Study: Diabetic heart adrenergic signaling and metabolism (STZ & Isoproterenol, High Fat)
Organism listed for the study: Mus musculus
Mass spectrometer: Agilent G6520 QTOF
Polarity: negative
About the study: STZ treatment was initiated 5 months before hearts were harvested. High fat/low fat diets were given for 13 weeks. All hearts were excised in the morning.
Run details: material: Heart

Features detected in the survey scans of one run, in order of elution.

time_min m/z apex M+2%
26.29 275.107 9.7e2 -
26.29 489.277 7.2e2 -
26.30 289.910 7.8e2 -
26.32 330.921 1.3e3 -
26.32 350.861 1.1e3 -
26.32 313.907 6.4e2 -
26.32 120.036 6.3e2 -
26.35 268.901 8.9e2 -
26.37 463.270 9.9e2 -
26.37 448.261 6.2e2 -
26.38 372.973 9.0e2 -
26.38 531.282 7.6e2 -
26.38 486.250 6.6e2 -
26.38 430.251 6.3e2 -
26.40 299.821 8.8e2 -
26.40 502.261 7.6e2 -
26.42 325.023 1.1e3 -
26.42 418.245 8.4e2 -
26.42 404.231 8.4e2 -
26.42 391.229 6.1e2 -
26.43 515.280 1.2e3 -
26.43 475.295 1.1e3 -
26.43 527.275 9.6e2 -
26.43 608.351 7.5e2 -
26.43 594.321 7.2e2 -
26.43 478.267 6.1e2 -
26.45 592.327 1.1e3 -
26.45 294.890 1.0e3 -
26.45 528.278 7.1e2 -
26.47 505.273 1.1e3 -
26.47 434.288 1.1e3 -
26.47 691.357 9.1e2 -
26.47 504.297 9.0e2 -
26.47 623.357 8.8e2 -
26.47 531.291 8.4e2 -
26.47 629.344 7.9e2 -
26.47 959.966 6.1e2 -
26.47 669.341 5.9e2 -
26.48 473.287 1.4e3 -
26.48 606.343 1.2e3 -
26.48 488.272 1.2e3 -
26.48 448.267 1.0e3 -
26.48 677.358 9.9e2 -
26.48 646.346 8.7e2 -
26.48 318.885 8.4e2 -
26.48 530.303 8.4e2 -
26.48 647.357 8.2e2 -
26.48 541.293 6.3e2 -
26.50 446.271 1.1e3 -
26.50 665.343 1.0e3 -
26.50 679.359 9.9e2 -
26.50 620.333 9.9e2 -
26.50 649.354 8.6e2 -
26.50 660.349 8.4e2 -
26.50 636.350 8.4e2 -
26.50 633.360 8.2e2 -
26.50 707.368 8.1e2 -
26.50 653.347 7.8e2 -
26.50 603.327 7.2e2 -
26.50 575.301 7.2e2 -
26.50 638.333 6.9e2 -
26.50 781.434 6.6e2 -
26.50 532.294 6.6e2 -
26.50 771.391 6.3e2 -
26.52 671.341 1.2e3 -
26.52 709.356 1.2e3 -
26.52 590.324 1.0e3 -
26.52 680.341 9.6e2 -
26.52 472.251 9.5e2 -
26.52 666.337 9.1e2 -
26.52 270.901 9.0e2 -
26.52 639.329 9.0e2 -
26.52 621.334 9.0e2 -
26.52 593.327 8.9e2 -
26.52 589.351 8.1e2 -
26.52 719.370 7.1e2 -
26.52 800.405 7.0e2 -
26.52 696.344 6.9e2 -
26.52 558.306 6.4e2 -
26.52 724.372 6.0e2 -
26.53 715.373 1.2e3 -
26.53 618.347 1.2e3 -
26.53 664.353 1.2e3 -
26.53 651.355 1.2e3 -
26.53 619.344 1.2e3 -
26.53 700.369 1.2e3 -
26.53 657.343 1.0e3 -
26.53 297.824 1.0e3 -
26.53 741.377 9.7e2 -
26.53 692.364 8.9e2 -
26.53 721.365 8.7e2 -
26.53 690.353 8.1e2 -
26.53 695.348 7.8e2 -
26.53 810.427 7.4e2 -
26.53 807.391 7.2e2 -
26.53 628.328 6.9e2 -
26.53 772.377 6.9e2 -
26.53 784.402 6.9e2 -
26.53 855.442 6.7e2 -
26.53 706.371 6.7e2 -
26.53 815.405 6.7e2 -
26.53 304.171 6.7e2 -
26.53 547.298 6.6e2 -
26.53 557.295 6.2e2 -
26.55 682.355 1.5e3 69
26.55 247.046 1.5e3 -
26.55 663.352 1.5e3 -
26.55 702.371 1.1e3 -
26.55 725.372 1.0e3 -
26.55 740.381 9.9e2 -
26.55 631.339 9.3e2 -
26.55 693.357 8.9e2 -
26.55 630.322 8.5e2 -
26.55 751.366 8.3e2 -
26.55 347.210 8.1e2 -
26.55 676.352 8.1e2 -
26.55 626.336 8.0e2 -
26.55 731.381 7.8e2 86
26.55 756.395 7.7e2 -
26.55 474.276 7.6e2 -
26.55 813.410 7.5e2 -
26.55 686.354 7.4e2 -
26.55 688.372 7.2e2 -
26.55 779.405 7.2e2 -
26.55 801.404 6.8e2 -
26.55 708.363 6.4e2 -
26.55 746.373 6.3e2 -
26.57 729.368 1.3e3 -
26.57 675.362 1.2e3 -
26.57 689.358 1.1e3 -
26.57 608.369 1.1e3 -
26.57 462.272 1.1e3 -
26.57 574.312 1.1e3 -
26.57 592.336 1.1e3 -
26.57 783.417 1.1e3 -
26.57 490.289 9.9e2 -
26.57 642.327 9.8e2 -
26.57 723.376 9.3e2 -
26.57 714.359 9.1e2 -
26.57 669.364 8.8e2 -
26.57 703.369 8.7e2 -
26.57 768.384 8.5e2 -
26.57 605.335 8.4e2 -
26.57 795.408 8.2e2 -
26.57 837.428 8.2e2 -
26.57 672.347 8.1e2 -
26.57 728.367 7.9e2 -
26.57 647.346 7.8e2 -
26.57 573.317 7.7e2 -
26.57 766.395 7.2e2 -
26.57 660.366 7.2e2 -
26.57 772.393 6.9e2 -
26.57 750.377 6.5e2 -
26.57 827.422 6.4e2 -
26.57 797.408 6.4e2 -
26.57 794.391 6.2e2 -
26.57 855.432 6.1e2 -
26.57 318.146 6.1e2 -
26.58 475.300 1.5e3 -
26.58 637.349 1.2e3 -
26.58 713.359 1.2e3 -
26.58 674.362 1.1e3 -
26.58 711.355 1.1e3 -
26.58 769.378 1.1e3 -
26.58 423.274 1.0e3 -
26.58 677.352 9.8e2 -
26.58 738.367 9.3e2 -
26.58 728.378 9.2e2 -
26.58 717.384 9.0e2 -
26.58 705.360 9.0e2 -
26.58 209.936 8.7e2 -
26.58 658.343 8.5e2 -
26.58 857.416 8.2e2 -
26.58 781.409 8.1e2 -
26.58 795.385 8.0e2 -
26.58 716.372 8.0e2 -
26.58 687.361 7.8e2 -
26.58 486.263 6.8e2 -
26.58 873.438 6.7e2 -
26.58 646.358 6.3e2 -
26.58 863.431 5.9e2 -
26.60 755.393 1.5e3 -
26.60 488.286 1.4e3 -
26.60 656.345 1.1e3 -
26.60 783.406 1.0e3 -
26.60 739.380 1.0e3 -
26.60 757.397 9.8e2 -
26.60 712.358 9.5e2 -
26.60 754.382 9.2e2 -
26.60 639.341 9.0e2 -
26.60 807.379 8.2e2 -
26.60 743.372 8.0e2 -
26.60 774.384 7.6e2 70
26.60 692.346 7.3e2 -
26.60 873.454 7.3e2 -
26.60 829.417 6.9e2 -
26.60 733.364 6.6e2 -
26.60 856.437 6.4e2 -
26.60 967.003 6.1e2 -
26.62 463.273 1.6e3 -
26.62 619.350 1.2e3 -
26.62 767.373 1.1e3 -
26.62 681.360 1.1e3 -
26.62 691.368 1.0e3 -
26.62 765.373 9.2e2 -
26.62 380.905 9.2e2 -
26.62 655.351 8.9e2 -
26.62 736.370 7.8e2 -
26.62 600.330 7.5e2 -
26.62 566.317 7.4e2 -
26.62 819.404 7.3e2 -
26.62 625.343 7.0e2 -
26.62 588.325 6.1e2 -
26.63 275.221 1.3e3 -
26.63 268.903 1.3e3 -
26.63 366.890 1.2e3 -
26.63 645.359 1.1e3 -
26.63 793.391 1.0e3 -
26.63 565.325 1.0e3 -
26.63 845.410 9.7e2 -
26.63 609.349 9.2e2 -
26.63 811.409 8.8e2 -
26.63 684.338 8.5e2 -
26.63 875.442 8.4e2 -
26.63 763.359 8.3e2 -
26.63 817.410 7.8e2 -
26.63 745.372 7.4e2 -
26.63 777.377 7.4e2 -
26.63 714.372 6.9e2 -
26.63 759.378 6.6e2 -
26.63 909.448 6.4e2 -
26.63 779.379 6.3e2 -
26.63 803.386 6.3e2 -
26.63 784.148 6.1e2 -
26.65 459.308 1.6e3 -
26.65 753.376 1.5e3 -
26.65 156.948 1.4e3 -
26.65 501.270 1.4e3 -
26.65 735.377 1.1e3 -
26.65 477.277 1.1e3 -
26.65 380.908 9.8e2 -
26.65 504.311 9.1e2 -
26.65 235.925 7.6e2 -
26.65 313.909 7.5e2 -
26.65 731.366 7.4e2 -
26.65 716.389 6.7e2 -
26.65 532.312 6.6e2 -
26.65 820.402 6.5e2 -
26.65 810.402 6.3e2 -
26.65 885.429 6.0e2 -
26.67 671.339 1.4e3 -
26.67 513.294 1.0e3 -
26.67 318.887 9.5e2 -
26.67 530.312 9.4e2 -
26.67 442.017 8.5e2 -
26.67 789.362 8.4e2 -
26.67 939.450 7.3e2 -
26.67 849.419 7.0e2 -
26.67 347.215 6.7e2 -
26.67 627.351 6.7e2 -
26.67 546.313 6.1e2 -
26.67 830.407 6.0e2 -
26.68 463.278 1.4e3 -
26.68 727.366 1.3e3 -
26.68 470.256 9.4e2 -
26.68 603.957 9.3e2 -
26.68 450.305 9.2e2 -
26.68 136.893 7.6e2 -
26.68 460.290 7.5e2 -
26.68 905.415 7.5e2 -
26.68 527.282 7.0e2 -
26.68 294.996 6.6e2 -
26.70 335.904 1.3e3 -
26.70 530.320 7.6e2 -
26.70 763.348 7.4e2 -
26.70 304.171 6.9e2 -
26.70 430.248 6.0e2 -
26.70 653.347 6.0e2 -
26.72 608.379 7.6e2 -
26.72 339.032 7.1e2 -
26.72 457.284 6.1e2 -
26.73 791.393 1.1e3 -
26.73 490.296 9.5e2 -
26.73 361.191 7.7e2 -
26.73 611.337 7.1e2 -
26.73 278.153 6.7e2 -
26.75 476.327 1.2e3 -
26.75 366.892 1.2e3 -
26.75 276.935 7.0e2 -
26.75 845.386 6.8e2 -
26.75 349.026 6.4e2 -
26.77 174.060 1.2e3 -
26.77 405.011 8.6e2 -
26.77 499.286 7.4e2 -
26.78 230.988 1.4e3 -
26.78 681.220 1.2e3 -
26.78 448.276 9.7e2 -
26.78 211.211 9.3e2 -
26.78 338.901 9.2e2 -
26.78 418.249 8.9e2 -
26.78 455.134 8.6e2 -
26.78 117.039 7.7e2 -
26.78 294.891 6.7e2 -
26.78 474.282 6.4e2 -
26.80 403.012 1.3e3 -
26.80 509.133 1.2e3 -
26.80 393.033 1.2e3 -
26.80 297.825 1.1e3 -
26.80 430.998 1.1e3 -
26.80 406.246 9.5e2 -
26.80 593.329 6.8e2 -
26.80 192.070 6.6e2 -
26.80 464.282 6.3e2 -
26.80 383.072 6.2e2 -
26.82 429.010 1.4e3 -
26.82 447.020 1.1e3 -
26.82 445.290 1.0e3 -
26.82 350.864 8.0e2 -
26.82 625.351 7.6e2 -
26.82 197.959 7.2e2 -
26.82 517.287 7.1e2 -
26.83 488.282 9.0e2 -
26.83 208.073 8.9e2 -
26.83 446.261 7.1e2 -
26.83 315.054 6.6e2 -
26.83 391.248 6.5e2 -
26.85 491.274 9.6e2 -
26.85 120.040 6.7e2 -
26.85 358.883 6.1e2 -
26.87 338.897 8.8e2 -
26.87 476.313 7.1e2 -
26.88 350.860 9.7e2 -
26.90 318.150 8.9e2 -
26.90 505.285 7.3e2 -
26.90 364.238 6.5e2 -
26.90 346.072 6.4e2 -
26.92 365.223 6.9e2 -
26.93 479.300 1.0e3 -
26.93 637.344 8.9e2 -
26.93 278.158 7.7e2 -
26.93 347.213 7.2e2 -
26.93 404.231 6.2e2 -
26.95 297.824 8.9e2 -
26.95 185.156 8.5e2 -
26.95 316.883 7.1e2 -
26.97 394.978 1.1e3 -
26.97 233.046 1.1e3 -
26.97 938.992 1.0e3 -
26.97 177.042 8.2e2 -
26.97 359.122 7.2e2 -
26.97 276.934 6.6e2 -
26.97 321.078 6.3e2 -
26.98 273.884 9.1e2 -
26.98 515.294 9.0e2 -
26.98 358.885 7.0e2 -
26.98 1040.028 6.4e2 -
26.98 582.371 6.1e2 -
26.98 332.916 6.1e2 -
26.98 189.132 6.0e2 -
27.00 260.921 1.1e3 -
27.00 111.002 9.6e2 -
27.00 462.274 9.4e2 -
27.00 271.229 8.0e2 -
27.00 192.911 7.7e2 -
27.01 1107.535 9.9e2 -
27.01 275.110 9.6e2 -
27.01 327.027 8.0e2 -
27.01 289.909 7.8e2 -
27.03 479.295 1.2e3 -
27.03 247.044 1.0e3 -
27.03 984.365 8.8e2 -
27.03 996.011 7.4e2 -
27.03 241.220 6.0e2 -
27.03 1100.171 5.9e2 -
27.05 519.278 6.3e2 -
27.06 973.476 9.2e2 -
27.08 473.288 1.0e3 -
27.08 273.886 9.7e2 -
27.08 309.106 6.6e2 -
27.08 1015.997 6.0e2 -
27.10 404.234 7.0e2 -
27.11 390.257 9.0e2 -
27.11 213.186 8.8e2 -
27.11 1107.411 7.6e2 -
27.11 345.085 7.0e2 -
27.13 335.189 7.3e2 -
27.13 304.171 6.6e2 -
27.13 120.037 6.3e2 -
27.15 529.292 7.5e2 -
27.15 311.114 7.0e2 -
27.16 479.179 7.2e2 -
27.16 991.953 6.9e2 -
27.18 530.970 1.5e3 -
27.18 195.908 1.3e3 -
27.18 1095.169 6.5e2 -
27.18 208.071 6.1e2 -
27.20 594.961 1.0e3 -
27.20 488.282 9.2e2 -
27.20 383.069 7.7e2 -
27.20 138.940 7.6e2 -
